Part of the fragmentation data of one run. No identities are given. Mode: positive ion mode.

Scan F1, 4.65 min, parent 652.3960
# m/z	I(rel) %
652.3932	4
636.3911	8
635.3867	27
309.1889	3
265.1650	6
221.1401	10
177.1127	45
175.0977	7
133.0861	100
131.0704	6
89.0599	39

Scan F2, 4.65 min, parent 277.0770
# m/z	I(rel) %
231.1033	4
218.1584	4
217.0900	7
213.0915	4
189.0926	28
185.1037	4
173.0967	5
171.0814	24
161.0958	11
145.0673	4
135.0836	5
135.0771	3
123.0444	12
121.0283	100
107.0500	7
95.0508	3
93.0346	5
91.0554	3

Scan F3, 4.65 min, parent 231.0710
# m/z	I(rel) %
189.0913	95
185.0980	30
174.0675	24
173.0970	38
172.0877	51
171.0809	100
170.0736	24
161.0967	31
159.0772	9
158.0725	60
157.0658	76
155.0849	12
153.0697	10
145.0653	28
144.0567	19
142.0793	11
141.0703	11
131.0517	13
129.0696	16
128.0626	20
127.0563	17
115.0557	12

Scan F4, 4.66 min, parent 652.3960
# m/z	I(rel) %
636.3895	8
635.3844	29
309.1945	4
265.1657	5
221.1401	14
177.1129	47
175.0967	5
134.0928	3
133.0859	100
131.0722	5
89.0601	41
87.0454	4

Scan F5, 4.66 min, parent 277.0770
# m/z	I(rel) %
218.1547	3
217.0861	9
213.0949	3
189.1007	5
189.0907	20
185.0974	6
173.0978	8
171.0819	19
161.1033	5
161.0943	3
151.1249	5
135.0840	6
123.0512	3
123.0441	6
122.0325	5
121.0293	100
108.0818	4
107.0481	4
97.0797	3
93.0311	4

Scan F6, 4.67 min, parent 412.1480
# m/z	I(rel) %
412.1426	11
320.1760	8
305.1611	6
228.1687	6
227.1756	9
210.1509	13
201.0994	56
175.1252	21
175.0652	9
174.0556	84
158.0906	10
155.1372	8
147.0652	7
146.0603	100
136.0773	6
131.1223	7
122.0611	11
118.0657	7
114.0919	69
112.1115	24
105.0387	10
105.0329	16

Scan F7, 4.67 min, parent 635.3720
# m/z	I(rel) %
221.1387	4
177.1126	22
175.1039	4
134.0884	4
133.0863	100
131.0725	8
89.0603	52
87.0451	4

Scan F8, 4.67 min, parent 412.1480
# m/z	I(rel) %
323.2358	12
320.1693	17
228.1620	20
227.1808	19
210.1536	38
202.1045	12
201.0991	43
175.1172	17
175.0579	15
174.0619	36
174.0544	80
165.0574	13
155.1295	12
148.1225	11
146.0608	91
136.0783	27
115.0930	20
114.0984	31
114.0907	100
112.1126	50
105.0365	20
105.0308	16

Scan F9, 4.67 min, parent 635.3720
# m/z	I(rel) %
221.1376	4
177.1129	22
134.0897	4
133.0861	100
131.0722	3
89.0604	56
87.0485	3

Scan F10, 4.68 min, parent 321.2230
# m/z	I(rel) %
321.2219	4
261.2337	6
222.1460	4
211.1526	4
210.1609	8
210.1491	26
123.0820	6
112.1123	100
111.0458	16
100.1147	4
83.0849	4

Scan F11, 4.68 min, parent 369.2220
# m/z	I(rel) %
369.2207	26
326.2787	16
323.2402	15
287.1444	22
254.2130	26
245.1299	17
225.1692	15
213.1970	14
210.1543	27
196.1760	17
182.1558	15
172.1350	15
146.0679	28
146.0594	56
142.1312	19
133.0862	16
118.0674	37
114.0927	76
112.1141	100
100.1149	23
91.0611	15
89.0621	23

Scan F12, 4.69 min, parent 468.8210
# m/z	I(rel) %
436.3195	7
435.3378	9
341.2420	7
340.2559	8
323.1418	7
283.7256	7
275.2049	8
268.7188	8
268.2136	15
241.1647	7
228.1641	18
227.1749	28
226.1926	9
224.1308	11
210.1519	34
209.1658	12
206.1163	7
131.1227	14
114.0917	100
112.1138	21
100.1171	6
100.1112	9

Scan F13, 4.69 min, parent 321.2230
# m/z	I(rel) %
261.2401	4
261.2282	5
210.1504	40
164.1105	5
123.0791	5
113.1143	5
112.1131	100
111.0460	12
100.1130	11
83.0852	6

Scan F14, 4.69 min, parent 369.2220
# m/z	I(rel) %
369.2258	18
292.1696	15
287.1078	13
268.2121	15
254.2120	49
224.1339	13
213.1991	21
210.1511	26
209.1703	13
196.1705	13
172.1328	26
159.1504	18
154.1299	14
147.1110	15
146.0620	77
136.0818	13
133.1031	13
118.0678	30
114.0928	56
112.1152	100
100.1187	18
91.0568	23

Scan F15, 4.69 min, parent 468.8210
# m/z	I(rel) %
436.3152	9
435.3298	8
333.2687	9
324.7530	14
323.2265	8
268.2145	16
244.2078	13
241.1523	8
228.1769	7
228.1594	21
227.1801	17
227.1712	12
224.1325	10
213.1972	9
212.1744	9
210.1503	26
209.1671	17
131.1182	9
115.0917	7
114.0918	100
112.1128	13
100.1126	10

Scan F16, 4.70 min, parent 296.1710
# m/z	I(rel) %
215.1265	13
214.1232	100
199.0996	24

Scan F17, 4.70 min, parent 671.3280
# m/z	I(rel) %
491.2607	10
490.2568	36
472.2432	7
432.1717	3
367.2031	3
252.1072	6
251.1034	100
240.1616	20
222.1485	6
194.1560	5
146.0601	17
120.0812	29

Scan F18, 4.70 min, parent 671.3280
# m/z	I(rel) %
491.2624	8
490.2543	36
472.2459	5
385.2125	3
367.2026	3
252.1064	11
251.1035	100
240.1612	19
222.1503	10
194.1577	4
146.0611	19
120.0811	27

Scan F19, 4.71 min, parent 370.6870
# m/z	I(rel) %
255.2130	16
254.2132	76
245.1312	10
223.1873	8
222.1873	24
173.0958	11
172.1352	12
154.1238	15
147.1189	11
146.0593	100
135.0668	9
130.0876	12
129.1108	9
128.0740	9
123.0435	9
120.0818	10
118.0664	41
114.0930	13
112.1132	23
91.0536	9
84.0841	16
72.0829	20

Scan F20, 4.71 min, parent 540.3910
# m/z	I(rel) %
524.3881	6
523.3878	48
522.4079	16
410.3205	11
410.3022	27
409.3238	8
357.2916	16
341.2620	8
341.2421	19
340.2591	51
339.2744	13
297.2204	7
244.2034	31
228.1743	11
228.1596	20
227.1776	100
226.1959	11
210.1655	6
209.1656	8
184.1326	14
114.0921	91
112.1171	9

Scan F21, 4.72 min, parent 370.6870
# m/z	I(rel) %
255.2151	37
254.2141	92
228.1591	13
222.1858	14
172.1328	23
156.1428	14
154.1236	16
147.0777	10
146.0610	100
136.0763	14
135.0743	16
135.0646	9
133.1018	12
130.0857	10
119.0519	13
118.0652	36
114.0946	17
112.1144	20
91.0548	12
84.0854	11
84.0796	9
72.0832	14

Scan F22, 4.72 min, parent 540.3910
# m/z	I(rel) %
524.3839	9
523.3894	42
522.3995	8
410.3170	13
410.2997	28
409.3081	7
392.2852	8
357.2870	7
341.2556	13
341.2369	15
340.2802	10
340.2668	34
340.2536	19
279.2090	11
244.2022	16
228.1595	10
227.1780	100
209.1645	9
184.1329	18
115.0972	9
114.0921	100
112.1168	10

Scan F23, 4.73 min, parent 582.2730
# m/z	I(rel) %
461.2263	20
461.2058	3
460.2192	100
451.2500	4
450.2508	16
442.2115	9
442.1980	4
424.1966	5
328.1780	31
310.1665	17
293.1644	3
292.1566	18
185.1358	4
184.1339	37
166.1326	4
166.1218	7
112.1112	5

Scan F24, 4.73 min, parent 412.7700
# m/z	I(rel) %
341.2447	6
340.2642	7
323.2431	7
322.2532	5
268.2227	6
266.2229	5
266.2088	8
228.1615	19
227.1770	14
214.1438	5
213.1598	15
210.1493	12
209.1615	5
196.1721	6
196.1345	38
195.1469	5
166.1244	7
115.0956	5
114.0918	100
114.0563	12
112.1135	21
100.1119	6

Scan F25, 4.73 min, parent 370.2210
# m/z	I(rel) %
299.2344	8
289.1233	8
288.1614	7
288.1302	11
288.1171	7
254.2212	25
254.2105	72
228.1622	32
211.1588	15
210.1602	14
172.1323	15
156.1382	22
155.1192	7
154.1272	11
146.0698	8
146.0604	19
142.1217	9
136.0775	11
114.0911	28
112.1143	100
111.0504	11
100.1098	8

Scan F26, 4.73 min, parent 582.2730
# m/z	I(rel) %
565.2819	4
540.3281	4
461.2230	24
460.2183	100
451.2507	7
450.2580	23
450.2401	10
442.2168	11
442.2009	7
424.2017	4
357.2174	4
328.1784	40
311.1721	4
310.1761	15
310.1606	8
293.1589	4
292.1625	22
292.1493	5
184.1409	17
184.1310	24
166.1261	21
112.1214	8

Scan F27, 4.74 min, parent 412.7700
# m/z	I(rel) %
379.2598	4
341.2443	7
326.2803	7
323.2321	6
322.2494	7
268.2139	8
266.2146	9
228.1614	13
227.1791	10
213.1985	4
213.1617	22
210.1524	13
209.1696	9
209.1603	4
196.1345	41
166.1251	7
155.1295	6
115.0955	5
114.0917	100
114.0555	12
112.1120	13
100.1145	7

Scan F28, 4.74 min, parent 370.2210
# m/z	I(rel) %
353.2000	12
352.2425	10
311.2589	9
288.1391	17
288.1231	28
255.2227	11
254.2129	39
254.2029	15
228.1604	37
182.1572	14
159.0786	15
154.1247	11
146.1054	12
146.0601	13
118.0663	12
114.1221	12
114.0990	19
114.0918	40
112.1129	100
111.0467	10
100.1184	10
98.0976	13

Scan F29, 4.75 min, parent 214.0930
# m/z	I(rel) %
200.0995	6
199.0994	100
198.0922	66
106.0671	5

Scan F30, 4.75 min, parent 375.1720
# m/z	I(rel) %
318.1678	6
318.1526	3
317.1579	100
294.1783	4
294.1576	3
293.1828	3
276.1607	6
273.1335	7
259.1499	4
259.1224	3
259.1121	7
246.1434	6
245.1374	55
215.0927	6
135.0795	4
114.0964	3
114.0895	5
112.1156	9
112.1089	4

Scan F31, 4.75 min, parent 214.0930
# m/z	I(rel) %
200.1114	6
200.1021	5
199.0995	100
198.0925	64
168.0799	3
133.0756	3
115.0566	3
106.0672	6

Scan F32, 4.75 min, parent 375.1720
# m/z	I(rel) %
318.1620	11
317.1586	100
303.1789	6
293.1831	6
276.1617	4
273.1370	3
259.1509	6
259.1168	12
246.1449	6
245.1370	32
215.0893	6
114.0928	5
112.1142	11

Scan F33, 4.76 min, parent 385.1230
# m/z	I(rel) %
257.1097	14
257.0980	11
241.1236	100
222.1875	18
213.1834	11
210.1537	16
210.1440	12
209.1652	11
201.1006	15
199.0765	11
198.1545	12
182.1530	12
179.0393	17
175.1183	19
147.0817	14
146.0607	23
145.0665	16
114.0926	68
112.1190	15
112.1125	69
100.1132	18
72.0799	13

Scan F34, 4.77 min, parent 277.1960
# m/z	I(rel) %
277.1956	3
196.1513	7
195.1500	100
179.1180	5
177.1046	11
113.0716	84
108.0839	3
95.0608	36

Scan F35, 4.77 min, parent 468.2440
# m/z	I(rel) %
468.2442	6
435.3391	7
341.2480	4
333.2657	5
326.2828	4
325.2600	6
324.7566	19
322.2519	4
276.7291	6
275.2026	4
268.7169	5
268.2152	20
227.1755	4
220.1883	4
212.1751	4
210.1520	18
209.1635	4
184.0746	100
156.0773	4
114.0928	22
112.1131	8
100.1121	4

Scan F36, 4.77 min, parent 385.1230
# m/z	I(rel) %
304.1902	10
257.0933	14
241.1326	13
241.1212	37
227.1794	11
210.1541	14
201.0994	10
182.1557	16
179.0304	14
175.1247	11
159.1055	8
147.0843	9
147.0766	8
145.1340	9
145.0612	10
133.1064	13
114.0912	42
112.1118	100
100.1137	16
91.0559	8
83.0882	9
72.0827	12

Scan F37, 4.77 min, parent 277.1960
# m/z	I(rel) %
196.1527	9
195.1502	98
177.1023	5
114.0699	3
113.0713	100
95.0606	45

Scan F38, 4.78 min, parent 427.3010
# m/z	I(rel) %
410.2992	19
397.1332	13
392.3088	7
392.2919	13
367.1299	7
300.2657	29
283.2412	30
267.2153	9
266.2126	75
265.2300	23
228.1618	28
227.1760	30
211.1535	9
210.1494	100
209.1663	9
184.1353	9
182.1568	11
166.1238	29
114.0927	26
112.1128	12
100.1128	14
83.0882	8

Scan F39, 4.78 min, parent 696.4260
# m/z	I(rel) %
680.4146	11
679.4106	41
353.2195	3
309.1920	5
265.1653	6
221.1400	10
177.1129	45
175.0975	6
134.0901	3
133.0864	100
131.0704	5
89.0604	37
87.0432	3

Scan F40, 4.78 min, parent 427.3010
# m/z	I(rel) %
410.3074	26
397.1344	14
393.2774	6
392.2982	10
300.2669	31
283.2401	27
267.2147	10
266.2123	79
265.2288	19
228.1716	6
228.1597	20
227.1769	26
211.1523	11
210.1496	100
184.1339	9
182.1553	7
166.1247	27
138.1275	7
114.0912	22
112.1157	11
100.1138	20
83.0899	7

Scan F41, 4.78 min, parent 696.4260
# m/z	I(rel) %
680.4187	13
679.4130	41
397.2438	3
309.1946	5
265.1649	6
221.1379	11
177.1124	49
175.0982	6
133.0863	100
131.0721	6
89.0603	37
87.0456	4

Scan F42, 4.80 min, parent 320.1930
# m/z	I(rel) %
291.2447	5
239.1857	4
239.1733	5
210.1483	5
178.1211	4
149.0958	23
139.0867	4
136.1166	4
135.0893	3
113.1154	3
112.1132	100
107.0876	5
83.0848	4

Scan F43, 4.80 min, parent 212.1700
# m/z	I(rel) %
210.1325	8
197.1247	16
197.1149	26
196.1140	100
185.1278	16
184.1209	9
182.1005	31
165.0714	10
152.0629	11
131.0888	8
130.1221	96
129.0690	11
128.0651	14
112.1190	9
112.1121	13
95.0864	95
91.0496	8
84.0848	9
83.0878	34
71.0513	15
67.0552	16
55.0535	15

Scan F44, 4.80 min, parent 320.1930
# m/z	I(rel) %
291.2453	6
239.1802	8
239.1706	6
221.1654	4
210.1508	6
178.1264	4
149.0969	47
139.0885	9
136.1167	4
135.0864	4
119.0838	6
117.0713	3
114.0909	6
113.1160	7
112.1131	100
107.0913	7
107.0846	8
105.0720	4
100.1137	5
91.0551	5
83.0868	7

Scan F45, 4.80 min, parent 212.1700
# m/z	I(rel) %
197.1168	56
196.1132	100
183.0888	25
182.0979	23
170.0969	21
170.0821	9
169.0949	8
165.0695	18
157.1087	11
142.0767	19
130.1317	16
130.1217	74
129.0739	10
128.0609	14
112.1154	11
95.0853	82
83.0857	37
79.0542	8
77.0350	8
71.0520	15
67.0550	18
55.0570	17

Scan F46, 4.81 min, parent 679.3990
# m/z	I(rel) %
679.4079	13
177.1137	32
175.0967	8
133.0873	100
131.0721	8
117.0913	3
89.0603	55
87.0442	4

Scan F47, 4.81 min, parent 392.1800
# m/z	I(rel) %
208.0751	3
207.0673	35
205.0620	5
205.0502	9
168.1384	4
149.0331	4
149.0228	11
114.0918	10
113.1175	7
112.1126	100
100.1113	4
83.0863	7

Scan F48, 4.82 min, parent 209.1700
# m/z	I(rel) %
128.1254	6
127.1233	100
100.0768	4
83.0873	7

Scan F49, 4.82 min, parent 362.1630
# m/z	I(rel) %
316.2276	15
281.2041	16
281.1475	18
280.1672	90
280.1557	74
274.2246	24
263.1423	15
262.1526	24
234.1473	20
217.0921	24
213.1985	16
198.0868	18
182.1556	18
155.1200	15
153.0737	15
148.1259	16
148.1166	28
148.0818	17
114.0917	100
112.1160	47
112.1093	40
96.0816	27

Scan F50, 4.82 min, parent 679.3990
# m/z	I(rel) %
679.3929	10
662.3592	6
661.5145	5
661.2880	4
635.4551	3
568.7417	3
568.3584	3
526.5182	3
439.3551	3
383.2609	3
310.1865	5
265.1643	4
223.0865	3
221.1401	3
219.1265	5
177.1148	39
175.0995	7
133.0866	100
131.0738	6
89.0603	46
87.0451	16

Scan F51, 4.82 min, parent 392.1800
# m/z	I(rel) %
392.1776	3
375.2740	4
310.1666	3
234.0748	3
208.0714	4
207.0661	21
205.0526	6
168.1407	5
149.0237	20
114.0943	8
113.1202	4
113.1137	4
112.1131	100
100.1142	4
83.0852	5

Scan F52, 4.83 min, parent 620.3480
# m/z	I(rel) %
603.3568	29
602.3558	100
471.3190	3
470.3160	19
449.2217	10
448.2195	72
430.2096	3
316.1788	12
298.1659	7
280.1564	7
172.1349	8
112.1132	6

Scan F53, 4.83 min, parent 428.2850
# m/z	I(rel) %
279.2086	9
245.1856	8
228.1602	39
227.1779	10
184.1345	7
166.1228	6
114.0919	100

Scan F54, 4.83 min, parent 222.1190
# m/z	I(rel) %
167.0744	4
165.0695	6
149.0790	5
147.0047	3
141.0789	9
140.0714	100
122.0671	4
122.0599	19
112.0788	8
111.0455	9
97.0527	7
94.0658	12
83.0859	7
80.0529	5
80.0472	8
68.0564	3
68.0492	4
55.0565	3

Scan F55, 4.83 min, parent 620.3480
# m/z	I(rel) %
603.3593	29
602.3550	100
471.3170	3
470.3141	11
449.2253	9
448.2193	73
430.2052	4
316.1780	9
298.1692	4
280.1604	4
172.1422	3
172.1349	7
112.1141	9

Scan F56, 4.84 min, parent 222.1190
# m/z	I(rel) %
141.0778	3
141.0713	6
140.0712	100
122.0607	20
121.0961	4
112.0806	6
111.0489	4
110.0707	3
106.0712	4
97.0547	11
96.0480	7
94.0672	11
94.0610	4
91.0516	5
83.0883	6
80.0516	12
80.0456	3

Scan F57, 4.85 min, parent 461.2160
# m/z	I(rel) %
445.2182	21
444.2143	100
427.1927	5
418.2539	4
418.2332	18
402.2108	4
401.2088	19
400.2267	14
324.7556	3
268.2155	8
210.1488	4
209.1189	26
173.0995	5
135.0813	15
114.0953	6
114.0889	6
112.1141	10

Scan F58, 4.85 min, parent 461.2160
# m/z	I(rel) %
445.2183	24
444.2144	100
439.3733	5
435.3366	4
419.2405	5
418.2347	26
402.2113	4
401.2281	5
401.2083	25
400.2255	18
350.2870	7
268.2160	6
228.1585	4
227.1758	4
210.1476	9
209.1319	4
209.1185	24
173.0972	10
135.0840	16
114.0915	13
112.1191	5
112.1138	14

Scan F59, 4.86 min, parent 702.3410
# m/z	I(rel) %
702.3512	100
522.2816	14
521.2771	47
474.2448	3
473.2408	19
292.1670	9
274.1578	5
230.1186	11
202.1208	2
173.0926	2
147.1137	3
146.0605	10

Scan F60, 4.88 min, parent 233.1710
# m/z	I(rel) %
152.1265	7
151.1236	100
83.0868	3
69.0452	73

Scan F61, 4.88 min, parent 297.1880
# m/z	I(rel) %
237.1981	21
216.1044	5
215.1430	11
215.1345	4
198.1488	6
198.1156	4
197.1285	5
181.1071	4
180.1393	19
180.1027	61
171.1198	5
170.1181	100
169.1350	10
155.1183	22
115.0519	4
100.1134	14
98.0237	40
88.0406	26
83.0862	9
70.0280	3

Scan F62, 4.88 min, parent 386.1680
# m/z	I(rel) %
320.1771	6
305.1601	14
243.1495	9
201.0989	14
187.0874	9
175.1207	9
170.0641	6
160.1042	4
160.0929	4
159.0926	100
158.0930	6
146.0605	16
132.0801	4
130.0653	22
118.0647	4
112.1134	12
112.0889	3
70.0644	3

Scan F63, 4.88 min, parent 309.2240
# m/z	I(rel) %
228.1022	5
210.1503	4
198.1493	3
112.1125	100
111.0493	6
111.0436	16
100.1180	4
100.1120	13
99.0454	5
83.0870	6

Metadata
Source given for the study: cover crops
Preparation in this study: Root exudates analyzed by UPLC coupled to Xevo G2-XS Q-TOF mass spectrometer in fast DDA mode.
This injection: material: root exudate
Project: CoverCrop RootExudates LCMS/MS DDA
Keywords: cover crops
Repository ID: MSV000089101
